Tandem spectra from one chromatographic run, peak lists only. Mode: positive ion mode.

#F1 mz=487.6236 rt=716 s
m=194.9904;h=21 / m=230.2057;h=41 / m=240.1778;h=28 / m=248.3033;h=20 / m=305.0839;h=20 / m=375.2408;h=45 / m=391.1781;h=39 / m=418.2092;h=44 / m=441.4138;h=23 / m=443.4067;h=63 / m=469.3372;h=100 / m=471.0778;h=19 / m=471.5280;h=30 / m=472.2124;h=19.

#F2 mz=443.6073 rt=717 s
m=245.0847;h=24 / m=261.0847;h=59 / m=262.1156;h=73 / m=267.2404;h=40 / m=318.0532;h=46 / m=358.9593;h=32 / m=361.7405;h=61 / m=396.2420;h=24 / m=397.1906;h=23 / m=423.3413;h=38 / m=424.2987;h=62 / m=426.3435;h=100 / m=427.2425;h=31 / m=432.1096;h=59.

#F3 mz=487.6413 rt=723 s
m=198.0602;h=14 / m=230.1315;h=100 / m=305.0768;h=14 / m=313.2366;h=11 / m=315.2697;h=20 / m=401.2281;h=16 / m=425.2962;h=20 / m=429.2628;h=13 / m=441.1957;h=14 / m=443.2005;h=18 / m=468.3487;h=35 / m=469.3337;h=35 / m=470.2700;h=38 / m=479.0723;h=14.

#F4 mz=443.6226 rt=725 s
m=257.1702;h=3 / m=283.0053;h=5 / m=285.0876;h=4 / m=301.2146;h=4 / m=309.2466;h=4 / m=341.2183;h=3 / m=383.0570;h=3 / m=385.2662;h=5 / m=398.1957;h=3 / m=409.2091;h=11 / m=424.3716;h=13 / m=425.3385;h=16 / m=426.2787;h=7 / m=427.3084;h=100.

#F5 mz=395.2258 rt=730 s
m=249.1406;h=11 / m=251.1404;h=34 / m=253.2317;h=13 / m=269.1638;h=34 / m=293.1870;h=43 / m=297.2253;h=15 / m=307.1970;h=26 / m=311.1917;h=100 / m=312.2278;h=18 / m=325.2267;h=17 / m=375.2633;h=33 / m=376.2468;h=13 / m=377.3181;h=99 / m=378.3197;h=25.

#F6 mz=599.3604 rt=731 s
m=273.1469;h=38 / m=283.1207;h=31 / m=320.1348;h=51 / m=344.2372;h=37 / m=449.2512;h=48 / m=487.2853;h=30 / m=555.2612;h=100 / m=562.9983;h=30 / m=567.3346;h=30 / m=579.3466;h=42 / m=580.4504;h=56 / m=581.0206;h=48 / m=582.4143;h=81 / m=583.3200;h=49.

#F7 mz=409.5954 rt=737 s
m=199.1011;h=13 / m=211.1006;h=84 / m=212.1664;h=13 / m=213.0742;h=9 / m=215.0565;h=6 / m=245.1375;h=6 / m=251.1314;h=12 / m=267.1224;h=12 / m=269.1573;h=100 / m=270.1249;h=10 / m=283.1594;h=7 / m=285.1392;h=7 / m=391.2288;h=29 / m=392.2366;h=12.

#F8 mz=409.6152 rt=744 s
m=175.0865;h=10 / m=199.1185;h=8 / m=211.0905;h=69 / m=212.1035;h=12 / m=213.1366;h=6 / m=225.0877;h=8 / m=227.1253;h=6 / m=251.1112;h=14 / m=265.1372;h=7 / m=267.1617;h=12 / m=269.1636;h=100 / m=270.1807;h=19 / m=353.2682;h=6 / m=391.2885;h=32.

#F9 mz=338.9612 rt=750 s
m=121.1017;h=41 / m=135.1305;h=28 / m=170.9739;h=52 / m=184.9111;h=35 / m=188.9364;h=47 / m=199.0569;h=27 / m=213.0006;h=41 / m=225.0119;h=84 / m=226.9461;h=39 / m=239.0024;h=83 / m=247.1816;h=52 / m=253.0507;h=50 / m=265.2090;h=100 / m=267.0180;h=26.

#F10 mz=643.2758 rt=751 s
m=196.0838;h=57 / m=279.1165;h=46 / m=331.2000;h=43 / m=461.1372;h=51 / m=462.1727;h=42 / m=554.1625;h=40 / m=599.1952;h=100 / m=607.3370;h=56 / m=623.2386;h=45 / m=624.4634;h=52 / m=625.4097;h=94 / m=626.3710;h=98 / m=627.3248;h=46 / m=641.3513;h=64.

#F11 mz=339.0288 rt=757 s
m=109.1478;h=11 / m=121.0842;h=15 / m=123.1504;h=10 / m=135.0948;h=18 / m=153.0179;h=9 / m=163.0216;h=9 / m=184.9688;h=16 / m=190.9782;h=10 / m=225.0020;h=20 / m=238.9481;h=32 / m=241.0339;h=18 / m=247.1717;h=44 / m=248.1603;h=11 / m=265.1841;h=100.

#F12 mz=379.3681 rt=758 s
m=176.1157;h=41 / m=183.0544;h=68 / m=197.1153;h=58 / m=227.1559;h=34 / m=251.0973;h=70 / m=252.0720;h=35 / m=253.1970;h=46 / m=293.1984;h=100 / m=294.1586;h=64 / m=297.2686;h=48 / m=307.2681;h=36 / m=360.3951;h=38 / m=362.0551;h=34 / m=362.2966;h=37.

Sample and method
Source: Fungi
Mass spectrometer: amaZon X
Preparation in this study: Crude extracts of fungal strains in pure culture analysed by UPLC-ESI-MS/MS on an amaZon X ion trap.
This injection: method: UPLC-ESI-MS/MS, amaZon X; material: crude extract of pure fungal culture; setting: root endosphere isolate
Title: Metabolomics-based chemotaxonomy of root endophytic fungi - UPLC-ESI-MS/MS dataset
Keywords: Endophytes, Fungi
